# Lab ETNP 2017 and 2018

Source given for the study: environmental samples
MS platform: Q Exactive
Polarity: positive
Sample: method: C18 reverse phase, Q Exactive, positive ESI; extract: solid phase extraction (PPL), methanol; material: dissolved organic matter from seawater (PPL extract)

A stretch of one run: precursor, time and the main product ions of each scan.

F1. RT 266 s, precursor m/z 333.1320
masses = [143.0852,157.1013,163.0750,169.1016,171.1171,173.0962,199.1114,227.1074,241.1229,269.1174,269.1537,287.1293,289.1540,292.1190,297.1489,315.1242,315.1627,333.1327]
heights = [27,56,29,31,36,34,37,31,56,48,35,51,32,44,28,77,39,1000]

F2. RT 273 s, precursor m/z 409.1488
masses = [107.0856,183.1165,213.1278,253.1225,271.1345,283.1338,285.1121,299.1281,317.1384,327.1223,327.1584,345.1340,363.1438,373.1293,373.1681,391.1350,391.1791,409.1455]
heights = [157,172,139,163,139,182,172,208,171,210,157,318,151,223,153,344,189,1000]

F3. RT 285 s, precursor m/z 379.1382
masses = [157.1016,173.0965,227.1065,241.1223,243.1377,269.1167,273.1129,287.1274,297.1125,297.1497,315.1232,315.1601,333.1344,343.1176,343.1564,361.1251,361.1690,379.1366]
heights = [103,102,97,110,84,93,103,193,108,98,224,159,112,117,112,229,181,1000]

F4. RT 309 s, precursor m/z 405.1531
masses = [107.0858,119.0854,185.1334,197.1333,213.0923,280.2919,295.1317,299.1635,313.1444,341.1385,341.1744,343.1537,359.1884,369.1306,369.1712,387.1427,387.1844,405.1521]
heights = [37,37,44,37,37,38,49,42,71,74,74,50,48,54,63,106,89,1000]

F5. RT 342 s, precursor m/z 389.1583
masses = [133.1015,143.0862,157.1009,173.0959,175.1128,195.1171,255.1379,297.1516,299.1664,327.1587,343.1172,343.1549,348.1493,354.1619,357.1370,371.1485,371.1898,389.1583]
heights = [53,44,43,56,38,40,51,40,42,59,40,80,66,54,42,108,56,1000]

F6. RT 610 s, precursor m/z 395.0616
masses = [178.1839,326.0675,395.0620]
heights = [40,41,1000]

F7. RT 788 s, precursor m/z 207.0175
masses = [115.9641,116.9719,133.9747,148.0867,156.9908,165.1136,165.9910,184.0016,190.0982,207.0182]
heights = [1000,76,463,23,111,30,77,147,21,28]

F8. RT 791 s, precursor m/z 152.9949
masses = [79.9967,88.0043,88.9524,89.0020,97.0096,98.0073,98.0171,100.0143,101.0114,109.0197,111.0203,111.9684,112.0180,115.9640,117.9595,129.9790,135.9702,140.9755]
heights = [59,180,134,1000,78,451,64,336,134,48,49,547,461,67,277,290,168,119]
